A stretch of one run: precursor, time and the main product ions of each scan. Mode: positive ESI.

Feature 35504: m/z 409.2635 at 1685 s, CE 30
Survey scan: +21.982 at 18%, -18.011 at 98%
m/z;Height %
65.473;100.0
84.475;89.4
99.250;80.3
101.785;82.4
149.319;78.7
310.420;81.4

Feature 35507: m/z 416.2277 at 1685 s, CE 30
m/z;Height %
53.791;30.0
53.795;34.3
74.830;33.2
88.112;100.0
94.369;37.6
102.127;33.6
171.324;33.9
197.873;35.7
215.470;33.0

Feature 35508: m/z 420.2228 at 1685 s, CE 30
m/z;Height %
59.061;100.0
74.097;99.7
88.112;91.9
97.065;91.5
101.875;87.0
116.054;87.3
190.858;92.1

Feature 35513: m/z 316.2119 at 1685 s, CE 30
m/z;Height %
71.847;69.4
94.355;62.8
97.638;83.0
111.044;100.0
209.186;68.8
316.214;95.9

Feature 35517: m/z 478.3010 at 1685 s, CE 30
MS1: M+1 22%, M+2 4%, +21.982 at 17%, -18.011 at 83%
m/z;Height %
88.112;79.7
97.065;100.0
118.048;53.5
121.010;73.6
226.212;58.2

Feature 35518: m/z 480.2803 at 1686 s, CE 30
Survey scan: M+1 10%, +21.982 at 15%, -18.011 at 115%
m/z;Height %
113.042;92.1
128.595;94.9
205.598;100.0
297.310;85.1

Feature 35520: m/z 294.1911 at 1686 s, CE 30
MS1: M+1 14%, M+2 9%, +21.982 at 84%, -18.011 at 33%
m/z;Height %
62.142;85.3
72.736;100.0
75.443;95.0
77.694;78.7
163.421;88.3

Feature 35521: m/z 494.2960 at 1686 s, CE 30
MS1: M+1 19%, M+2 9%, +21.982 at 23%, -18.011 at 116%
m/z;Height %
58.624;97.6
61.539;97.5
149.140;95.2
357.090;99.0
358.815;100.0

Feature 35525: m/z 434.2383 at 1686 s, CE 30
m/z;Height %
59.060;89.7
74.096;70.5
88.112;100.0
97.064;72.1
99.044;58.7
258.221;53.6

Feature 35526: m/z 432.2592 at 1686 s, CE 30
m/z;Height %
51.940;21.7
88.112;100.0
123.080;29.8
232.963;25.6

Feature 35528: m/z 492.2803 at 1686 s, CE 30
m/z;Height %
59.060;87.8
63.025;58.4
88.112;74.7
106.958;60.3
123.081;100.0
188.798;71.6
314.359;70.6

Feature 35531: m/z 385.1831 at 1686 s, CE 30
m/z;Height %
88.112;93.7
109.065;80.7
123.041;100.0

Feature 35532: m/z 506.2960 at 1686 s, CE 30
m/z;Height %
64.915;42.1
88.112;100.0
95.104;41.2
101.060;46.5
193.123;44.3
281.966;46.4
387.450;47.3

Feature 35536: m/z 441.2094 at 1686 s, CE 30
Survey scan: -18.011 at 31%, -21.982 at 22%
m/z;Height %
59.278;87.7
80.566;86.7
87.674;85.8
95.060;88.3
123.042;100.0

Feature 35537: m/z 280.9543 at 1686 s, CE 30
m/z;Height %
56.743;15.6
56.931;16.1
104.992;100.0

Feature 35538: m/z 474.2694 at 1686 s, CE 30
m/z;Height %
66.169;43.4
88.112;100.0
421.938;64.1

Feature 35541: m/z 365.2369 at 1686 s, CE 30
m/z;Height %
50.700;85.8
59.060;96.1
94.223;81.8
221.903;93.3
227.446;100.0

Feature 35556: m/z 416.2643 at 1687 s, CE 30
m/z;Height %
70.015;39.4
74.096;51.1
83.876;43.6
88.112;100.0
153.007;38.7
295.930;34.7

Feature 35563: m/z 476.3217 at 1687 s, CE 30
m/z;Height %
52.824;76.4
58.136;71.6
72.603;79.2
99.044;100.0
113.461;78.5
339.432;73.0
464.886;81.0

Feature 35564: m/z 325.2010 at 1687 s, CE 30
m/z;Height %
123.080;100.0
309.248;53.1
317.217;55.9

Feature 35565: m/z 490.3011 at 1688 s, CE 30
m/z;Height %
59.060;46.1
60.356;27.2
78.136;28.7
88.112;100.0
269.502;32.6
282.246;31.5

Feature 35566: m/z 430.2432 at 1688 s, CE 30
m/z;Height %
58.923;38.8
59.061;51.4
88.112;100.0
317.040;38.9
380.806;37.5

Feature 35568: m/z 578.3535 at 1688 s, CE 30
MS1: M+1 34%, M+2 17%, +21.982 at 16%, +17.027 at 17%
m/z;Height %
70.830;94.8
75.009;98.0
109.943;96.1
132.332;94.9
212.627;100.0
233.725;94.8
257.755;98.4

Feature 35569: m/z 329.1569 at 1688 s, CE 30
m/z;Height %
53.408;85.1
76.218;78.1
108.144;78.0
150.791;100.0
275.197;95.5

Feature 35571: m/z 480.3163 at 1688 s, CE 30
m/z;Height %
59.061;82.0
68.952;72.9
103.927;100.0
296.023;85.0
428.786;81.6

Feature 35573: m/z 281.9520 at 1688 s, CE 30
m/z;Height %
64.917;23.2
89.915;23.6
104.992;100.0
123.080;23.2

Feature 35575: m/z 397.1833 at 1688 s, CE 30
m/z;Height %
76.018;85.9
78.146;87.4
329.864;100.0
379.608;82.9

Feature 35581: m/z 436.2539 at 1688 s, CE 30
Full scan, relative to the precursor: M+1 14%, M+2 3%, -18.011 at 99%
m/z;Height %
59.060;78.2
69.317;67.3
74.096;100.0
88.577;66.1
99.043;89.8
110.415;67.8
151.203;83.3

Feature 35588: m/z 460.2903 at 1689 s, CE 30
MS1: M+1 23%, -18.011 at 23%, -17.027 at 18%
m/z;Height %
74.096;50.5
88.112;100.0
123.081;68.4
219.188;40.8
427.106;42.2

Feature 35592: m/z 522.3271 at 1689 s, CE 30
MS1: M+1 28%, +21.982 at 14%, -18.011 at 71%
m/z;Height %
84.547;58.8
88.310;55.7
94.595;62.1
97.065;100.0
196.270;57.0
196.293;70.1
350.165;69.5

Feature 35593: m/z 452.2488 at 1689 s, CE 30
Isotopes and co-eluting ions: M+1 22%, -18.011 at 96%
m/z;Height %
70.583;76.2
84.648;68.0
99.044;100.0
100.970;76.6
116.603;85.4
132.263;81.0
159.361;85.4
189.405;66.8
189.831;75.0

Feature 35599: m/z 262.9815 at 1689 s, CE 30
m/z;Height %
60.534;22.2
104.992;100.0
122.513;19.8
169.086;25.2
184.097;20.8

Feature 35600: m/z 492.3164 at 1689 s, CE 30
m/z;Height %
56.980;68.1
59.060;100.0
97.064;64.4
123.080;86.3
126.021;68.3
178.894;63.1
214.753;60.5
319.846;63.8

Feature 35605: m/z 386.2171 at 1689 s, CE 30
m/z;Height %
88.112;100.0
121.101;33.9
149.074;34.1
152.807;34.5
167.133;35.0

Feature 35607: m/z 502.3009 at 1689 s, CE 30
m/z;Height %
88.112;100.0
249.751;52.5

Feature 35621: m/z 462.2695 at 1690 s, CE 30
m/z;Height %
88.112;100.0
99.044;43.5
102.127;30.8
123.081;42.7
179.146;27.3

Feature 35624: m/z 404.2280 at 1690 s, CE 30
m/z;Height %
88.112;100.0
97.065;41.8
123.080;48.7
399.949;35.2

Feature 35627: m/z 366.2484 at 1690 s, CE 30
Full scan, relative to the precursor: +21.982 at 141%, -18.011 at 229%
m/z;Height %
58.007;84.4
63.008;88.7
63.917;89.3
64.964;100.0
76.954;81.9
86.872;86.1
107.033;82.8
112.133;86.9
144.109;86.3
168.823;94.8
178.816;90.2
186.845;95.3
196.767;86.0
204.220;87.5
292.157;86.5
302.036;94.8
324.763;81.2
325.796;95.1

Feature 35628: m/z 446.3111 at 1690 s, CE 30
m/z;Height %
74.097;35.4
88.112;100.0
99.044;47.9
131.931;34.7
222.182;28.5

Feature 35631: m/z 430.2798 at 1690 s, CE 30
m/z;Height %
88.112;100.0
116.036;35.5
167.935;37.4
210.031;38.1
237.025;43.9
262.027;41.1

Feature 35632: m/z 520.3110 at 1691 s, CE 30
m/z;Height %
88.112;100.0
97.064;49.4
99.045;50.0
195.920;56.3
379.831;52.2

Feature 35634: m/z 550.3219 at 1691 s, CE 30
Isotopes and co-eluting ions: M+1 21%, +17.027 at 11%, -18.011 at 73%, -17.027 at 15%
m/z;Height %
59.061;100.0
224.845;85.1
441.433;90.5
473.677;98.3
480.678;97.9

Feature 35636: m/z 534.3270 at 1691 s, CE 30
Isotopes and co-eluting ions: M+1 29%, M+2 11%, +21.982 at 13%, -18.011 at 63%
m/z;Height %
59.060;90.5
64.400;76.6
76.766;100.0
183.199;84.6

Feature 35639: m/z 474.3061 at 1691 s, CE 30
m/z;Height %
74.096;66.5
88.112;100.0
97.064;48.7
123.081;62.5
123.117;40.1
187.039;41.3

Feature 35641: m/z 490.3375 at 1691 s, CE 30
m/z;Height %
86.903;38.3
88.112;100.0
97.065;67.4
459.174;37.4

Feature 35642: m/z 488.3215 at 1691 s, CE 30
m/z;Height %
88.112;100.0
123.081;47.9
151.036;38.6
215.971;45.9
264.109;42.0
367.783;40.3

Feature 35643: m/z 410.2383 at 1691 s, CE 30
m/z;Height %
62.315;79.9
80.183;72.2
92.706;84.4
97.065;100.0
205.219;76.4
278.885;75.2

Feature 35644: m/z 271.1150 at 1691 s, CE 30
m/z;Height %
55.772;89.7
105.556;88.1
113.060;95.0
129.691;82.1
130.032;100.0

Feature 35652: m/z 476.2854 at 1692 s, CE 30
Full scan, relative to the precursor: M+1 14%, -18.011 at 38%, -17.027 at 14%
m/z;Height %
59.060;72.3
88.112;100.0
109.929;45.6
123.080;53.7
227.963;51.9
328.048;48.2
363.418;54.0

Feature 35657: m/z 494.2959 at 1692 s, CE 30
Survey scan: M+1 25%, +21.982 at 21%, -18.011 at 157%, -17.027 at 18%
m/z;Height %
173.541;95.5
181.513;94.0
243.967;87.0
304.964;73.1
320.908;100.0
359.589;76.4

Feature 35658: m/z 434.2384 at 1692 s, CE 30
m/z;Height %
74.096;89.9
88.112;100.0
97.064;75.5
113.059;89.6
129.852;61.0

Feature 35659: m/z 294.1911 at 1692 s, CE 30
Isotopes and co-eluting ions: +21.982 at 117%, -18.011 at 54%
m/z;Height %
56.474;91.4
62.202;100.0
83.616;79.2
92.124;98.0
106.168;96.9
145.833;90.6

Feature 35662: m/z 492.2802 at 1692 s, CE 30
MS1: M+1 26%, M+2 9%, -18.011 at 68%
m/z;Height %
97.064;79.7
99.043;100.0
169.086;63.0
270.231;46.5
305.751;56.7

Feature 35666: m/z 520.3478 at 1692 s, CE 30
m/z;Height %
59.060;57.5
88.112;100.0
97.065;82.6
492.433;85.5

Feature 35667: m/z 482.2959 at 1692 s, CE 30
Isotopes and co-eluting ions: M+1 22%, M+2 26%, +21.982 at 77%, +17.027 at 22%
m/z;Height %
61.922;77.1
127.839;79.3
142.895;100.0
229.125;91.0

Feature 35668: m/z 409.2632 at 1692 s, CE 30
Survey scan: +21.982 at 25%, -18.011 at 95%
m/z;Height %
51.045;85.3
55.577;81.5
57.309;82.5
104.195;80.4
142.739;79.3
149.007;100.0
205.629;80.0
261.119;84.7

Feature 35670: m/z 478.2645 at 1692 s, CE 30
m/z;Height %
59.061;63.4
97.065;100.0
99.044;90.5
113.059;74.6
281.169;62.8
441.807;61.6

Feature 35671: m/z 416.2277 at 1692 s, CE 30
m/z;Height %
88.112;100.0
97.264;34.9
374.301;42.5

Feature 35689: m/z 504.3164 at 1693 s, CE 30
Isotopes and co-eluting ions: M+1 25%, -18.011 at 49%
m/z;Height %
88.112;100.0
123.080;60.6
206.791;51.5
421.025;53.2

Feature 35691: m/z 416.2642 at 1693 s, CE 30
m/z;Height %
88.112;100.0
97.084;48.8
102.128;73.4
203.006;42.9

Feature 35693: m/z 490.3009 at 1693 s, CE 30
m/z;Height %
59.060;41.3
86.027;37.5
88.112;100.0
97.065;45.1
113.059;34.6
127.076;37.5
238.755;43.5
330.767;36.9

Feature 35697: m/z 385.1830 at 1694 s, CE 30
m/z;Height %
88.112;76.1
97.065;100.0
109.064;66.7
133.994;71.0
305.322;54.4

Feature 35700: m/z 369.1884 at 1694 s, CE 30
m/z;Height %
73.096;90.4
97.066;100.0
118.987;89.7
236.923;92.4
308.991;94.4

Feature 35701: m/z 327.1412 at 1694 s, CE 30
m/z;Height %
70.885;100.0
105.609;88.5
224.420;90.7
315.408;94.4

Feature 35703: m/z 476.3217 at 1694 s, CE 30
m/z;Height %
88.112;100.0
102.128;63.9
113.060;68.7
227.820;46.0

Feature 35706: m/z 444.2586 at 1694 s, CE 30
m/z;Height %
59.060;51.2
59.066;46.1
79.094;40.6
88.112;100.0

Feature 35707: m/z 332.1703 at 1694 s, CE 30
m/z;Height %
88.112;74.3
166.001;51.3
169.086;100.0
195.851;42.8
291.065;45.1
309.781;46.2

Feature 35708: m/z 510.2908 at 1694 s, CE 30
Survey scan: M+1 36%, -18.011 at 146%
m/z;Height %
81.904;88.6
165.215;86.6
297.827;100.0
470.003;99.6

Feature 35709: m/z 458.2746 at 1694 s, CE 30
m/z;Height %
88.112;100.0
102.128;79.7
104.992;66.7
130.880;62.5
324.775;59.6
342.831;61.1

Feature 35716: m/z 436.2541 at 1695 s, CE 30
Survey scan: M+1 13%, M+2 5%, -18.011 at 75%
m/z;Height %
57.644;100.0
251.424;87.3
347.167;94.0

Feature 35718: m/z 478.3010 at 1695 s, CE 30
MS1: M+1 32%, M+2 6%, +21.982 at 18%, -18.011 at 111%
m/z;Height %
58.006;68.1
59.060;100.0
88.112;80.3
99.044;78.5
291.939;62.5
302.896;64.6
433.220;66.7

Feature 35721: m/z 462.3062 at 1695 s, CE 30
m/z;Height %
88.112;100.0
99.044;38.0
100.925;28.0
102.128;48.7
123.080;31.9
217.114;30.3
376.447;29.2
442.767;32.5

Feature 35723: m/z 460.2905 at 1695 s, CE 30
m/z;Height %
59.060;67.4
88.112;100.0
119.086;65.9
223.255;42.8

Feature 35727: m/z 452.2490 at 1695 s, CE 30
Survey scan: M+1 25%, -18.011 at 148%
m/z;Height %
56.939;87.8
99.044;100.0
208.219;84.5
328.389;93.1

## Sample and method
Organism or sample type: Caenorhabditis elegans
Instrument: Thermo Orbitrap ID-X Tribrid
Time: day 1 adult
Material: whole worms (day 1 adults)
Genotype: osm-8(dr170) mutant
Medium: NGM plates with OP50, 51 mM NaCl
Method: positive mode lipidomics, C18
Run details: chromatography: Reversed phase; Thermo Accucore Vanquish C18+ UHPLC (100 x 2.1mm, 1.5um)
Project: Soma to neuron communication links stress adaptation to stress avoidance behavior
